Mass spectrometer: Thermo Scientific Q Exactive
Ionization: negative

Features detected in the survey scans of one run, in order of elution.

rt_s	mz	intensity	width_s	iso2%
448	729.337	8.1e4	31	-
448	486.495	7.4e4	30	-
448	146.028	5.2e4	6	-
450	730.003	1.5e5	31	-
450	836.507	1.2e5	30	-
450	942.014	9.0e4	33	-
450	657.334	7.4e4	14	-
450	182.002	6.8e4	47	-
450	331.978	5.3e4	20	-
451	110.917	3.7e5	33	-
451	459.994	1.2e5	33	-
451	164.035	1.1e5	10	-
451	201.967	9.8e4	33	-
451	194.976	8.3e4	33	-
451	129.940	8.1e4	31	-
451	841.999	6.8e4	13	-
451	231.992	6.6e4	6	-
451	787.664	5.5e4	13	-
451	500.654	5.5e4	24	-
451	229.956	4.7e4	36	-
453	146.967	3.6e5	33	-
453	70.965	1.3e5	29	-
453	141.029	1.3e5	29	-
453	143.027	1.3e5	29	-
453	425.657	1.2e5	27	-
453	87.999	1.0e5	30	-
453	72.963	9.9e4	29	-
453	944.510	7.8e4	13	-
453	89.997	6.9e4	33	-
453	799.341	5.1e4	29	-
454	694.001	4.4e5	31	-
454	332.478	4.2e5	33	-
454	426.323	2.5e5	31	-
454	697.330	2.4e5	31	-
454	487.494	2.0e5	33	-
454	277.478	1.7e5	33	-
454	258.921	1.5e5	40	-
454	479.991	1.4e5	26	-
454	493.485	1.2e5	31	-
454	692.005	1.2e5	31	-
454	802.004	1.1e5	30	-
454	443.325	1.1e5	27	-
454	677.665	1.1e5	30	-
454	840.668	1.0e5	33	-
454	216.981	1.0e5	6	-
454	803.336	9.2e4	30	-
454	728.669	9.1e4	11	-
454	197.958	8.5e4	34	-
454	502.319	8.0e4	34	-
454	391.653	7.9e4	11	-
454	945.342	7.5e4	9	-
454	691.339	7.5e4	26	-
454	108.029	7.3e4	40	-
454	782.007	7.0e4	30	-
454	661.993	6.6e4	19	-
454	355.484	6.6e4	33	-
454	925.677	6.5e4	10	-
454	198.970	6.4e4	33	-
454	769.331	6.3e4	26	-
454	273.484	5.8e4	27	-
454	625.327	5.8e4	23	-
454	233.950	5.1e4	44	-
454	222.010	4.5e4	27	-
454	112.914	4.4e4	39	-
454	327.984	4.1e4	14	-
456	695.999	4.4e5	30	33
456	435.489	4.4e5	31	-
456	838.006	4.1e5	31	-
456	302.981	3.8e5	31	-
456	496.993	3.4e5	30	-
456	276.479	3.1e5	31	-
456	696.664	3.1e5	31	-
456	198.954	2.8e5	39	-
456	445.987	2.5e5	31	-
456	836.675	2.3e5	30	-
456	516.658	2.2e5	31	-
456	443.990	2.2e5	26	-
456	692.670	2.2e5	31	-
456	380.489	2.1e5	33	-
456	492.487	2.1e5	33	-
456	359.979	2.0e5	30	-
456	553.325	2.0e5	29	-
456	658.666	1.7e5	13	-
456	481.988	1.7e5	29	-
456	676.999	1.7e5	29	-
456	439.483	1.6e5	30	-
456	519.986	1.6e5	31	-
456	553.991	1.6e5	29	-
456	550.662	1.6e5	29	-
456	501.653	1.5e5	30	-
456	333.477	1.4e5	33	-
456	542.494	1.4e5	33	-
456	405.992	1.3e5	31	-
456	386.480	1.3e5	10	-
456	731.334	1.2e5	13	-
456	360.977	1.2e5	33	-
456	569.994	1.2e5	31	-
456	482.654	1.2e5	21	-
456	801.339	1.1e5	27	-
456	839.504	1.0e5	31	-
